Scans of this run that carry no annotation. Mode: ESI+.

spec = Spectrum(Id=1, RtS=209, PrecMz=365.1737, peakList={142.0611: 51, 156.0867: 45, 162.0903: 55, 168.0680: 45, 171.1000: 79, 188.1092: 45, 198.0043: 45, 221.0463: 53, 228.0899: 49, 248.0294: 45, 252.1990: 47, 274.0859: 55, 277.1450: 49, 280.1154: 49, 282.0789: 49, 291.1030: 53, 332.1594: 49, 363.1749: 100})

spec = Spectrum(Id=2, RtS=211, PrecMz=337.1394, peakList={115.0566: 29, 131.0864: 24, 135.0844: 25, 155.1057: 25, 171.0350: 28, 179.0659: 29, 181.0857: 32, 187.0717: 29, 189.0977: 30, 197.0430: 24, 205.0920: 26, 209.1554: 29, 213.0525: 26, 237.1293: 33, 275.1592: 25, 280.1854: 29, 301.1631: 26, 335.1823: 100})

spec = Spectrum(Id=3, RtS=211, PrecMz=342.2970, peakList={95.0843: 9, 96.0904: 9, 105.0334: 59, 125.0586: 10, 130.0753: 11, 154.0613: 11, 155.1054: 34, 163.0759: 100, 164.0780: 18, 171.1128: 10, 179.0393: 11, 181.0502: 14, 217.0325: 10, 237.1477: 10, 287.1609: 17, 322.2498: 10, 325.1540: 11, 340.2100: 12})

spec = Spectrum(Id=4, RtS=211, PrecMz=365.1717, peakList={122.0771: 46, 142.9964: 54, 148.0766: 56, 161.1374: 44, 178.1306: 46, 189.0868: 58, 193.1218: 48, 239.1760: 46, 256.1233: 48, 259.1680: 52, 277.0887: 54, 278.1058: 60, 283.1553: 56, 293.0706: 60, 293.1352: 77, 331.1914: 50, 363.1738: 85, 363.2187: 100})

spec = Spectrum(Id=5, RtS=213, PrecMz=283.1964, peakList={107.0488: 100, 111.0799: 4, 121.0665: 6, 133.0635: 23, 136.9558: 4, 147.0782: 10, 153.0979: 4, 181.0697: 5, 189.1264: 33, 190.1281: 6, 195.1247: 4, 211.0730: 6, 221.1564: 4, 225.1108: 5, 242.0815: 4, 263.1753: 9, 265.1507: 7, 281.1556: 6})

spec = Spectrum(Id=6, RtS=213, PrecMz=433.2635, peakList={107.0490: 40, 121.0639: 14, 131.0497: 23, 133.0523: 12, 133.0664: 16, 157.0620: 20, 187.1092: 34, 189.1294: 16, 213.1301: 11, 223.0949: 16, 233.0798: 13, 307.1697: 100, 308.1753: 20, 349.1772: 38, 350.1804: 15, 361.1819: 39, 362.1862: 17, 379.1875: 14})

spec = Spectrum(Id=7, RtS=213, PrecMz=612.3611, peakList={97.0289: 14, 107.0486: 38, 108.0518: 15, 133.0490: 19, 133.0640: 30, 189.1292: 11, 259.0771: 14, 283.1689: 100, 284.1744: 33, 295.1039: 28, 301.1868: 12, 307.1674: 41, 308.1718: 16, 343.1938: 12, 349.1793: 16, 379.1867: 17, 433.2240: 15, 484.0372: 10})

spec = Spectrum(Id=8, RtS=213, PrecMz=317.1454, peakList={95.0854: 8, 97.0321: 7, 105.0340: 36, 107.0521: 7, 124.9896: 7, 149.0598: 100, 150.0651: 17, 158.9952: 7, 201.0079: 8, 279.1513: 9, 282.2071: 12, 291.0332: 18, 297.1603: 8, 298.2090: 11, 299.1476: 9, 299.1828: 8, 303.6899: 7, 308.1064: 7})

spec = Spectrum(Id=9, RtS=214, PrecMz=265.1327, peakList={115.0534: 25, 117.0712: 9, 128.0626: 12, 130.0414: 9, 145.0635: 14, 147.0417: 13, 156.0551: 10, 173.0600: 100, 174.0637: 12, 190.0621: 36, 203.0702: 18, 205.0859: 93, 206.0884: 17, 217.0858: 43, 218.0909: 19, 235.0981: 11, 247.0989: 10, 263.1283: 10})

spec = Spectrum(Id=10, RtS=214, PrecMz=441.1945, peakList={148.1299: 26, 167.1105: 33, 173.0588: 28, 185.0431: 25, 191.0962: 25, 194.9942: 25, 259.7990: 32, 265.1333: 31, 272.0939: 33, 295.1575: 26, 320.0859: 32, 377.6577: 28, 378.0906: 26, 436.1622: 28, 438.2867: 32, 439.2286: 100, 439.2647: 33, 439.3113: 38})

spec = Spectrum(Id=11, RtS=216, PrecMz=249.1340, peakList={91.0534: 58, 123.0521: 53, 151.1114: 53, 155.1093: 55, 160.9883: 53, 165.0807: 50, 169.0694: 66, 175.0575: 66, 185.0969: 76, 191.1015: 58, 199.0771: 50, 207.0641: 68, 231.1239: 53, 233.0592: 50, 233.1476: 45, 233.1897: 100, 235.1888: 68, 247.0906: 50})

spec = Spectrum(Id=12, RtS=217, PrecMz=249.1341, peakList={92.9990: 68, 109.0626: 74, 117.0722: 65, 121.0926: 68, 133.0514: 68, 135.1028: 68, 152.9600: 65, 155.0698: 84, 161.0905: 77, 162.0952: 68, 164.0834: 71, 196.1173: 100, 199.1080: 71, 202.8768: 74, 207.0957: 68, 217.0916: 87, 230.1151: 71, 237.0098: 74})

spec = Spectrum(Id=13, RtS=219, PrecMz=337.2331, peakList={121.0663: 31, 143.9967: 37, 173.0849: 43, 183.1006: 34, 204.0909: 37, 206.1269: 38, 209.1035: 46, 233.0988: 38, 233.1549: 34, 240.0500: 34, 251.0887: 46, 263.1942: 32, 266.2156: 34, 271.0583: 35, 299.0437: 34, 331.1334: 34, 335.1826: 100, 335.2177: 49})

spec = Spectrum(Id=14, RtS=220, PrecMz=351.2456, peakList={91.0536: 23, 110.0283: 23, 117.0659: 19, 126.0948: 19, 127.0007: 21, 129.0569: 19, 133.9867: 20, 167.1054: 19, 195.1086: 19, 234.1110: 20, 268.1041: 19, 271.1044: 20, 310.6630: 21, 320.6849: 20, 331.1880: 20, 343.1445: 22, 349.1669: 47, 349.2015: 100})

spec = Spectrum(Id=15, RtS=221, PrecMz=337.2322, peakList={107.0473: 34, 111.1197: 35, 128.0515: 34, 130.0641: 42, 141.0204: 39, 153.0906: 32, 155.1170: 32, 173.0615: 39, 175.0946: 35, 250.1163: 42, 260.0812: 34, 263.0558: 37, 276.1960: 39, 277.1418: 42, 279.2045: 44, 285.1530: 39, 310.1655: 34, 335.1841: 100})

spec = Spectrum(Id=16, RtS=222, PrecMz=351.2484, peakList={119.0860: 29, 133.0992: 25, 146.0777: 25, 156.0570: 23, 161.1425: 22, 172.0324: 25, 181.0871: 26, 195.1033: 23, 196.1036: 22, 210.1228: 22, 247.1430: 22, 263.0860: 45, 268.1366: 27, 307.1997: 27, 327.0613: 25, 332.1765: 26, 349.1592: 40, 349.1992: 100})

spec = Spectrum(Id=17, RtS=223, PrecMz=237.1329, peakList={105.0296: 60, 106.0357: 57, 109.0813: 55, 110.0721: 63, 113.0594: 55, 123.1184: 65, 137.0791: 57, 149.1359: 65, 155.0897: 55, 163.0756: 85, 173.1582: 63, 177.0866: 55, 178.0643: 72, 192.0953: 60, 195.1007: 100, 199.0689: 80, 217.0922: 57, 235.1251: 63})

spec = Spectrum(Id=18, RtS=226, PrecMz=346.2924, peakList={123.0793: 12, 123.1124: 9, 127.1081: 11, 147.1164: 11, 149.0929: 10, 163.0729: 9, 164.0805: 39, 193.1554: 17, 207.1130: 10, 211.1697: 72, 212.1726: 18, 235.2038: 9, 275.2001: 31, 293.2110: 54, 294.2114: 20, 310.2340: 19, 311.2216: 100, 312.2253: 26})

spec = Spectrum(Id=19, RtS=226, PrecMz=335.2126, peakList={105.0755: 28, 107.0536: 31, 125.1053: 41, 149.0590: 100, 150.0636: 49, 152.0675: 28, 156.1190: 30, 163.0739: 33, 187.0662: 31, 229.1300: 35, 239.0499: 30, 247.1033: 28, 249.1297: 37, 252.1800: 28, 258.1255: 32, 297.1574: 31, 306.9207: 31, 333.1700: 46})

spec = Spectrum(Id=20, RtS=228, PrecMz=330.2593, peakList={105.0329: 40, 107.0582: 6, 108.0888: 6, 118.9232: 6, 125.0602: 13, 127.1162: 7, 142.0729: 6, 144.1351: 7, 149.0592: 100, 167.0718: 8, 209.1160: 65, 210.1205: 24, 237.1997: 7, 240.1455: 7, 250.2230: 7, 277.1833: 17, 295.1896: 41, 296.1942: 9})

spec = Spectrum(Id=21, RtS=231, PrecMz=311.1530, peakList={105.0322: 14, 117.0001: 2, 129.0223: 2, 160.9916: 11, 161.9953: 3, 179.0008: 15, 196.0553: 2, 197.0122: 7, 214.0749: 9, 215.0219: 5, 223.0799: 100, 224.0820: 5, 232.0851: 12, 251.0600: 6, 269.0668: 5, 291.1968: 3, 293.2168: 2, 309.1666: 3})

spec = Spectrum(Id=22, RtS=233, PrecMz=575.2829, peakList={103.0534: 5, 110.0700: 5, 119.0816: 5, 131.0910: 6, 142.0919: 6, 150.0210: 5, 185.0700: 5, 261.1099: 36, 262.1227: 8, 337.1043: 100, 338.1071: 17, 339.1111: 6, 340.2041: 5, 365.1374: 13, 366.1379: 8, 431.1315: 5, 490.5065: 5, 524.3856: 5})

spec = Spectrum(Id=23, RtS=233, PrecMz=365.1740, peakList={111.0547: 48, 113.0605: 52, 153.0878: 48, 167.0616: 50, 181.0403: 50, 188.9856: 48, 206.0670: 54, 227.1300: 56, 229.0819: 56, 243.0956: 92, 249.0670: 52, 271.2025: 50, 283.7009: 54, 307.1159: 50, 327.2245: 54, 358.7090: 58, 359.2515: 54, 363.2171: 100})

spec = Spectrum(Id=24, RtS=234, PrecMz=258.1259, peakList={77.0844: 7, 105.0333: 40, 106.0384: 10, 129.0184: 6, 160.9905: 21, 162.8277: 6, 163.0753: 100, 164.0791: 13, 185.1349: 7, 200.0604: 8, 212.2093: 9, 218.0882: 10, 219.9036: 7, 225.0789: 6, 237.0894: 8, 238.0027: 6, 239.1271: 55, 240.1309: 16})

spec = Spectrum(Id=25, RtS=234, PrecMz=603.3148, peakList={125.0630: 10, 157.1018: 15, 167.0153: 9, 167.1104: 9, 197.0206: 9, 199.1334: 10, 225.0759: 14, 243.1436: 11, 261.1054: 30, 262.1133: 9, 291.1606: 10, 307.1541: 9, 363.1763: 12, 365.1360: 100, 366.1404: 37, 368.1492: 9, 387.1389: 12, 597.6108: 10})

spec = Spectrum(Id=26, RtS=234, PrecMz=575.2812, peakList={82.0823: 6, 147.1152: 6, 160.8522: 6, 197.0122: 7, 254.8107: 6, 261.1110: 29, 324.1693: 6, 337.1049: 100, 338.1053: 38, 339.1054: 7, 340.0693: 6, 365.1335: 15, 366.1349: 6, 382.7090: 6, 396.2226: 6, 400.0988: 6, 459.1677: 6, 539.3567: 9})

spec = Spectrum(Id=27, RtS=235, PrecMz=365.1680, peakList={99.0421: 57, 107.0886: 57, 119.0945: 80, 121.0970: 60, 155.1094: 57, 165.0808: 82, 172.2149: 60, 191.1263: 60, 211.1470: 80, 219.0817: 62, 219.1406: 57, 243.0961: 97, 286.1172: 65, 305.1432: 60, 310.2072: 67, 312.0977: 67, 327.2373: 67, 363.1850: 100})

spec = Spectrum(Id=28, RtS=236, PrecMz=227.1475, peakList={105.0314: 59, 109.1027: 53, 110.0699: 27, 119.0945: 28, 121.0291: 27, 125.0978: 47, 133.0996: 39, 135.0808: 40, 149.0576: 100, 151.1114: 34, 153.0919: 27, 179.1083: 33, 193.0995: 32, 207.1390: 28, 209.1211: 65, 209.1494: 48, 211.1020: 29, 225.1414: 32})

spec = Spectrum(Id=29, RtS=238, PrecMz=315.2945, peakList={105.0335: 33, 127.0766: 14, 141.0888: 10, 145.1058: 16, 148.9317: 11, 149.0592: 100, 150.0638: 13, 155.1068: 9, 159.1218: 9, 198.0880: 9, 201.1585: 9, 212.1994: 83, 213.2029: 9, 219.0963: 18, 275.1225: 12, 277.1853: 27, 278.2014: 14, 305.1569: 10})

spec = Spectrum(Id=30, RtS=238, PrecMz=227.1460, peakList={106.0786: 40, 109.0958: 31, 127.1148: 37, 139.1154: 42, 144.9741: 42, 149.0598: 100, 151.0772: 33, 163.9383: 39, 173.1292: 31, 181.0936: 31, 183.0683: 34, 185.0807: 39, 199.1866: 36, 207.0413: 39, 208.1127: 40, 209.0804: 34, 209.1559: 46, 211.1399: 63})

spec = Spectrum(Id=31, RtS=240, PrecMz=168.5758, peakList={91.9073: 17, 93.0702: 16, 95.0891: 19, 99.0437: 48, 101.0248: 28, 105.0317: 100, 107.0858: 45, 111.0453: 59, 123.1161: 16, 123.9714: 24, 125.0968: 53, 133.0153: 17, 135.0811: 40, 139.1048: 20, 153.0916: 35, 157.0510: 18, 166.0549: 52, 167.0662: 17})

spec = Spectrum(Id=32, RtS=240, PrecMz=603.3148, peakList={119.0880: 4, 121.0992: 4, 193.1244: 4, 229.1179: 4, 261.1098: 43, 263.1167: 5, 267.1571: 5, 350.3378: 4, 354.6869: 4, 365.1345: 100, 366.1401: 20, 388.1426: 5, 406.6919: 4, 433.1799: 4, 442.1159: 5, 484.2073: 7, 579.8237: 4, 601.3069: 9})

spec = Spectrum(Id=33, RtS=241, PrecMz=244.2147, peakList={97.0653: 9, 105.0330: 14, 115.0672: 10, 135.1213: 10, 143.1112: 10, 147.1143: 17, 166.0812: 10, 169.0772: 10, 180.1725: 17, 181.1792: 9, 198.1839: 14, 207.1378: 12, 208.1696: 15, 209.1544: 10, 220.0864: 9, 226.1783: 100, 227.1835: 12, 235.0974: 10})

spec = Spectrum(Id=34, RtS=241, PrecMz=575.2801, peakList={120.0250: 5, 143.1026: 5, 195.0384: 7, 211.1556: 6, 227.2077: 6, 261.1106: 39, 262.1136: 13, 276.1989: 6, 292.1078: 5, 337.1035: 100, 338.1071: 24, 356.2201: 5, 365.1342: 8, 366.1401: 6, 377.1977: 5, 407.1750: 6, 551.2192: 6, 573.3115: 7})

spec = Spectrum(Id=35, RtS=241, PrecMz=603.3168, peakList={183.1355: 6, 218.0763: 6, 223.0549: 6, 261.1086: 28, 262.1159: 8, 291.1164: 5, 335.2126: 7, 340.1194: 5, 349.1442: 6, 365.1358: 100, 366.1398: 22, 367.1399: 8, 367.2128: 5, 399.1884: 6, 420.9410: 6, 433.1523: 5, 473.2660: 6, 601.2470: 14})

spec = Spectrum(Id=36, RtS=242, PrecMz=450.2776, peakList={105.0734: 2, 111.0438: 4, 113.0595: 3, 127.0763: 4, 155.0705: 14, 173.0777: 4, 217.1670: 3, 236.0810: 4, 261.1088: 3, 291.1977: 2, 297.8653: 2, 389.1817: 6, 390.1873: 3, 433.2065: 100, 434.2083: 20, 435.2076: 3, 447.3041: 3, 448.2881: 3})

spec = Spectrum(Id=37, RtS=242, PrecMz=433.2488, peakList={111.0423: 32, 113.0606: 48, 127.0734: 27, 155.0711: 100, 173.0791: 79, 189.1248: 17, 217.1107: 19, 228.0956: 17, 243.1217: 20, 307.1434: 16, 345.1486: 27, 367.6805: 17, 389.1820: 56, 391.1292: 18, 391.2000: 17, 396.2381: 18, 415.2126: 23, 431.3292: 18})

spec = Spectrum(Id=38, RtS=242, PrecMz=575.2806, peakList={142.0823: 5, 215.0274: 7, 235.8113: 5, 243.0628: 6, 256.1548: 5, 261.1090: 35, 262.1159: 9, 265.1071: 6, 276.1493: 5, 294.1571: 6, 325.6636: 6, 337.1028: 100, 338.1068: 38, 340.0675: 6, 358.0797: 9, 375.1537: 8, 453.4717: 7, 515.1827: 6})

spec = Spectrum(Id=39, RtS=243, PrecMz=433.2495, peakList={105.0323: 23, 111.0425: 66, 116.0589: 18, 147.0524: 19, 155.0692: 100, 165.0757: 18, 213.1074: 19, 217.1070: 42, 221.0845: 17, 261.1006: 22, 312.1612: 18, 313.1482: 18, 314.1135: 19, 335.1761: 17, 344.2314: 18, 372.1328: 17, 389.1803: 45, 391.1725: 27})

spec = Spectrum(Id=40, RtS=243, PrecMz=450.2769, peakList={106.0765: 5, 111.0420: 5, 111.0630: 5, 127.0739: 10, 155.0688: 11, 172.0791: 5, 182.1037: 5, 189.0893: 5, 258.1061: 5, 262.1210: 5, 269.1204: 6, 291.1706: 5, 330.1751: 5, 332.1507: 6, 433.2073: 100, 434.2125: 29, 447.2882: 5, 448.3054: 9})

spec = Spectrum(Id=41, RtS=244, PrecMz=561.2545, peakList={160.9919: 30, 163.0753: 9, 179.0019: 37, 189.0374: 10, 215.0246: 12, 229.0246: 10, 261.1099: 11, 294.1743: 9, 295.0834: 19, 313.0947: 13, 323.0799: 100, 323.1371: 13, 324.0855: 19, 341.0905: 14, 342.0972: 13, 392.4715: 9, 515.1991: 28, 516.1964: 9})

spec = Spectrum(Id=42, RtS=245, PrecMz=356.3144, peakList={91.0592: 79, 93.0699: 52, 105.0429: 64, 109.0646: 60, 113.0604: 50, 117.0894: 64, 120.0795: 48, 135.0843: 62, 155.1094: 71, 163.0510: 50, 163.0789: 100, 166.1171: 55, 179.1004: 52, 197.0763: 52, 217.1370: 57, 258.0954: 74, 263.1263: 52, 303.2393: 50})

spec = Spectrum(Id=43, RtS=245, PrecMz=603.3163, peakList={218.1027: 5, 261.1084: 33, 262.1128: 7, 285.0956: 5, 286.1473: 5, 289.9370: 5, 325.1328: 6, 331.0103: 5, 350.1889: 6, 351.1776: 5, 365.1345: 100, 365.2288: 6, 366.1373: 28, 367.1441: 5, 367.2020: 8, 369.2273: 6, 457.2480: 7, 517.1660: 5})

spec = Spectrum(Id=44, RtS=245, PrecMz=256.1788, peakList={92.0618: 4, 105.0340: 25, 106.0350: 5, 111.0839: 3, 117.0055: 3, 117.0904: 19, 121.0991: 3, 123.0437: 8, 131.0044: 5, 145.0987: 4, 157.1042: 3, 163.0751: 100, 164.0776: 16, 181.1311: 4, 193.1575: 3, 201.0825: 3, 237.1873: 3, 239.1316: 6})

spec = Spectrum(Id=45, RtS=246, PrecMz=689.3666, peakList={107.0495: 64, 116.9818: 61, 125.0452: 59, 183.1021: 89, 203.1006: 61, 205.0776: 100, 213.1452: 66, 245.1318: 82, 288.2061: 64, 306.6768: 64, 317.2011: 75, 349.1942: 93, 352.7087: 64, 355.2076: 75, 360.1827: 75, 365.2418: 68, 375.1860: 61, 533.3335: 91})

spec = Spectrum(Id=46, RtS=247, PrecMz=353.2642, peakList={105.0368: 28, 105.0715: 30, 136.0103: 26, 149.1299: 27, 173.1398: 28, 224.1045: 27, 240.0685: 26, 250.1538: 26, 267.1118: 27, 275.1921: 33, 277.1151: 31, 307.2831: 29, 317.1658: 30, 333.1917: 26, 336.2271: 26, 337.2216: 27, 351.1792: 52, 351.2176: 100})

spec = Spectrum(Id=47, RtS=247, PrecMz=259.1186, peakList={106.0358: 32, 108.0578: 29, 111.0798: 44, 113.0563: 32, 139.0697: 29, 148.0645: 35, 149.1340: 36, 164.0786: 100, 164.9889: 30, 167.1464: 30, 189.1250: 44, 191.0604: 29, 203.0667: 30, 207.1416: 39, 209.0691: 30, 227.1689: 42, 230.1213: 35, 241.1387: 39})

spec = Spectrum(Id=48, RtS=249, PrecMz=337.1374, peakList={121.0992: 59, 165.0854: 64, 169.0773: 54, 173.0169: 85, 179.1084: 59, 211.1326: 54, 218.1058: 77, 219.1082: 56, 219.1377: 56, 235.1280: 85, 236.0894: 72, 258.9855: 69, 260.1515: 64, 272.1790: 54, 303.1598: 69, 320.1816: 59, 335.1839: 100, 335.2137: 97})

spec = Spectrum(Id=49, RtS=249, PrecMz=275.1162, peakList={97.0654: 45, 106.0356: 47, 121.1040: 76, 122.1122: 59, 123.0875: 47, 135.0289: 61, 147.1142: 49, 159.0993: 47, 163.1097: 55, 164.1064: 49, 173.1320: 45, 178.9781: 49, 186.0911: 45, 189.0511: 45, 189.1769: 49, 191.1051: 100, 209.1108: 45, 267.1345: 92})

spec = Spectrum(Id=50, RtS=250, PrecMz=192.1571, peakList={91.0556: 19, 105.0370: 7, 105.0694: 10, 106.0623: 7, 115.0416: 7, 119.0486: 100, 120.0529: 13, 133.0262: 8, 135.1143: 7, 146.9825: 10, 151.0724: 10, 152.9519: 7, 154.9708: 7, 155.0995: 9, 166.1120: 10, 173.1320: 8, 173.1503: 8, 179.0898: 10})

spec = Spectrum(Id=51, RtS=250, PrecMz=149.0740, peakList={104.0772: 22, 105.0335: 100, 131.0522: 30, 132.0534: 31, 135.0404: 22, 147.0886: 24})

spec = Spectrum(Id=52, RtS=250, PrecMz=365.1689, peakList={119.0750: 52, 143.9848: 44, 155.0995: 56, 167.0744: 44, 171.0843: 46, 211.1384: 44, 218.1087: 44, 243.0966: 98, 244.0901: 54, 257.0978: 46, 259.1423: 52, 295.0771: 80, 329.2005: 46, 347.1971: 48, 349.2018: 56, 359.1835: 46, 363.1721: 100, 363.2215: 66})

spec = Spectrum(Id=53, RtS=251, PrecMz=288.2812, peakList={129.0523: 9, 186.0504: 11, 186.1888: 10, 222.2212: 20, 235.2096: 16, 244.0839: 10, 250.2154: 12, 251.2026: 10, 252.2315: 100, 253.1824: 11, 253.2331: 15, 254.2401: 17, 255.0901: 12, 259.0975: 11, 265.0782: 10, 270.2435: 16, 271.2476: 10, 288.2805: 14})

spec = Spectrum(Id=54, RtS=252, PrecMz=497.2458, peakList={131.0841: 5, 142.0753: 5, 149.0994: 6, 153.0954: 6, 185.1430: 5, 213.0989: 5, 220.0806: 6, 225.1334: 6, 231.1630: 6, 259.0964: 7, 261.1104: 100, 262.1151: 12, 271.2089: 6, 317.1304: 8, 437.1758: 6, 461.3151: 8, 485.2712: 6, 495.2948: 5})

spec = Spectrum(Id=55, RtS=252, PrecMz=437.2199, peakList={107.0886: 17, 114.0733: 17, 131.0873: 19, 165.0221: 17, 191.0824: 20, 201.1136: 30, 215.1763: 18, 233.1140: 19, 235.1275: 27, 284.1363: 20, 290.0556: 19, 317.1424: 23, 325.1688: 18, 377.1560: 92, 378.1538: 42, 401.2129: 23, 435.1639: 28, 435.2667: 100})

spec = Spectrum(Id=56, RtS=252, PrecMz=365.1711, peakList={96.0533: 34, 143.1057: 34, 147.0862: 37, 151.0895: 34, 155.0500: 36, 168.9868: 37, 169.0152: 37, 206.0898: 34, 207.9866: 39, 211.1008: 34, 219.1200: 46, 261.1177: 33, 265.1526: 37, 265.1947: 34, 314.1842: 33, 323.0780: 33, 363.1761: 100, 363.2104: 48})

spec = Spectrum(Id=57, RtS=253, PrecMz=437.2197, peakList={117.0680: 16, 125.0998: 14, 133.1010: 14, 171.0870: 10, 175.1130: 10, 199.1334: 10, 235.1314: 30, 267.1541: 13, 293.2101: 11, 295.1524: 15, 296.0941: 10, 299.1883: 15, 317.1396: 19, 377.1573: 100, 378.1610: 41, 379.1638: 11, 384.1809: 9, 435.2719: 43})

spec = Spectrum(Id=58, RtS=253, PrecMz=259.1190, peakList={97.0693: 78, 103.0735: 66, 111.0777: 75, 119.0859: 63, 123.1140: 63, 132.9071: 59, 132.9483: 66, 139.0064: 66, 163.0747: 87, 178.0934: 66, 187.0825: 72, 197.0793: 69, 213.1744: 94, 217.1174: 100, 219.2084: 63, 230.1213: 66, 240.1918: 69, 257.2446: 69})

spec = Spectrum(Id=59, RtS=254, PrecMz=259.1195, peakList={80.0131: 41, 117.0895: 43, 120.0883: 49, 125.0954: 72, 128.8694: 41, 130.0640: 43, 139.0746: 60, 149.1018: 45, 149.1310: 57, 159.0818: 43, 163.0734: 92, 163.9129: 43, 164.0836: 100, 171.1026: 43, 178.9994: 43, 203.8297: 45, 216.0873: 53, 227.0631: 62})

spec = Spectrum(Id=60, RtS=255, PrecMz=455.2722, peakList={137.0442: 4, 156.0966: 4, 171.0401: 4, 183.0630: 4, 211.0845: 8, 213.0724: 4, 239.1248: 100, 240.1291: 16, 241.1344: 4, 254.0939: 4, 273.0983: 4, 291.1075: 4, 303.1425: 3, 336.1417: 4, 409.1891: 5, 435.2407: 4, 453.2119: 5, 453.2412: 5})

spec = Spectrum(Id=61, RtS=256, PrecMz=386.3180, peakList={119.0621: 51, 133.0997: 33, 136.0856: 50, 137.1326: 48, 151.9977: 32, 171.1000: 51, 172.0115: 32, 182.0933: 100, 183.1006: 50, 206.1669: 54, 209.1559: 34, 223.1394: 32, 233.1292: 33, 250.1516: 72, 262.1515: 50, 289.1252: 35, 333.2008: 45, 384.2392: 41})

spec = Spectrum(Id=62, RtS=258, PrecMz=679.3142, peakList={155.0848: 10, 165.0988: 9, 255.0394: 9, 337.1054: 36, 338.1171: 11, 342.1911: 10, 348.6951: 9, 360.1868: 9, 360.2472: 9, 365.1340: 100, 366.1327: 9, 374.2381: 9, 390.1905: 10, 422.9917: 9, 455.6979: 9, 531.3018: 9, 549.3215: 12, 599.3415: 11})

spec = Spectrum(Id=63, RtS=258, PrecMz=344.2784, peakList={105.0324: 44, 106.0378: 10, 119.0886: 7, 123.0809: 7, 156.0693: 8, 163.0754: 100, 187.1315: 8, 203.0980: 10, 218.0765: 7, 221.1232: 7, 234.1687: 9, 245.0884: 7, 249.1783: 10, 252.1959: 12, 267.1119: 7, 309.2067: 18, 325.2156: 7, 330.2260: 7})

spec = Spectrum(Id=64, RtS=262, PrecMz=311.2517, peakList={119.0837: 17, 131.0843: 17, 139.1104: 22, 151.1093: 29, 155.1085: 45, 177.1261: 14, 179.1058: 14, 189.1086: 17, 193.1590: 14, 237.1060: 17, 247.0794: 17, 247.2034: 14, 251.0871: 14, 292.1828: 14, 293.2117: 100, 294.2137: 32, 309.1354: 16, 309.1672: 14})

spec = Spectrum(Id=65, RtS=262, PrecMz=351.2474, peakList={111.0442: 17, 112.0396: 19, 120.0469: 20, 133.0676: 20, 135.0428: 19, 139.0415: 20, 139.1189: 19, 143.1082: 18, 147.0453: 17, 151.1018: 18, 174.1223: 17, 195.1016: 17, 211.0691: 23, 234.0987: 17, 237.1488: 17, 333.1664: 17, 333.2825: 17, 349.1961: 100})

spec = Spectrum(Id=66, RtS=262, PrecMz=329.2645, peakList={93.0688: 18, 105.0341: 14, 109.0995: 15, 135.1184: 12, 149.0589: 87, 151.1124: 15, 155.1062: 43, 157.1234: 56, 167.1077: 13, 193.1244: 14, 195.1360: 16, 196.1369: 15, 211.1308: 18, 261.1104: 14, 275.2000: 44, 293.2109: 100, 294.2156: 25, 311.2195: 14})

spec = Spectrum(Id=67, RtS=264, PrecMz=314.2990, peakList={105.0343: 25, 106.0400: 7, 109.0980: 11, 139.0065: 7, 145.1013: 7, 149.0592: 100, 150.0628: 10, 167.1131: 7, 195.0484: 8, 198.1555: 7, 248.2326: 10, 249.1362: 7, 260.1678: 7, 275.1263: 7, 276.1960: 8, 278.2478: 27, 296.0532: 7, 296.2140: 7})

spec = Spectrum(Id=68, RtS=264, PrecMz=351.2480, peakList={119.0469: 49, 157.0795: 49, 178.1147: 49, 181.0715: 81, 193.9794: 49, 197.0934: 55, 217.1087: 53, 234.0988: 51, 263.1448: 55, 274.0654: 49, 287.1206: 49, 291.1812: 53, 308.1564: 57, 312.1577: 57, 335.2130: 51, 335.3004: 60, 342.6621: 53, 349.1998: 100})

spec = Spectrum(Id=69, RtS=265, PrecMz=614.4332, peakList={86.0325: 5, 107.0476: 5, 115.0387: 5, 163.0614: 26, 171.1339: 8, 229.1302: 6, 255.2316: 100, 256.2354: 35, 273.2429: 31, 274.2480: 8, 325.1151: 14, 337.1065: 6, 370.4247: 6, 404.2022: 6, 409.7335: 6, 528.0530: 6, 611.3429: 10, 612.3574: 8})

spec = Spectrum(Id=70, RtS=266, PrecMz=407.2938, peakList={103.0514: 49, 121.0401: 100, 135.1191: 53, 139.0534: 55, 149.1044: 60, 155.1121: 51, 191.0386: 64, 213.0585: 49, 223.1334: 49, 223.1770: 55, 240.1673: 68, 270.1461: 55, 279.1548: 51, 281.2849: 53, 290.1643: 51, 351.1687: 49, 390.2771: 57, 391.2075: 74})

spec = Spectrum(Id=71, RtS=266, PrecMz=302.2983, peakList={106.0624: 5, 109.1001: 4, 169.1033: 4, 200.1991: 7, 236.2372: 17, 237.2431: 5, 250.1006: 4, 261.1140: 6, 264.2305: 12, 265.1875: 4, 266.2482: 100, 267.1949: 7, 267.2497: 17, 268.2517: 4, 284.2578: 5, 285.1766: 5, 285.2712: 5, 292.1490: 4})

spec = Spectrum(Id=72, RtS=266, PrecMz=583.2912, peakList={98.9809: 44, 105.0675: 68, 115.0545: 49, 152.0665: 54, 191.0744: 44, 223.1147: 46, 233.1173: 53, 267.1609: 56, 315.1933: 44, 365.1321: 66, 370.1301: 49, 371.2211: 46, 382.1496: 47, 442.7482: 46, 523.2064: 100, 580.3422: 86, 581.3197: 61, 581.3661: 58})

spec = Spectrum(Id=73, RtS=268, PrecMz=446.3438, peakList={109.0979: 23, 136.0859: 25, 189.0932: 34, 193.0893: 27, 223.0939: 29, 223.1384: 24, 233.1179: 35, 261.1098: 61, 293.1147: 24, 321.1694: 100, 322.1786: 40, 348.1980: 37, 387.2014: 25, 390.2418: 26, 401.1181: 24, 411.2241: 30, 444.2367: 29, 444.2682: 34})

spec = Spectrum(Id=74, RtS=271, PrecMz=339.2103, peakList={130.0550: 4, 151.1239: 4, 157.1020: 4, 168.9637: 5, 183.1277: 4, 193.0887: 5, 194.0847: 4, 195.0498: 5, 196.1649: 5, 221.1292: 4, 227.1061: 4, 259.1714: 5, 290.1406: 4, 299.0509: 4, 299.0922: 4, 319.2296: 4, 337.0321: 4, 337.1039: 100})

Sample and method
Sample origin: Homo sapiens
Mass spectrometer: maXis
Material: skin swab
Title: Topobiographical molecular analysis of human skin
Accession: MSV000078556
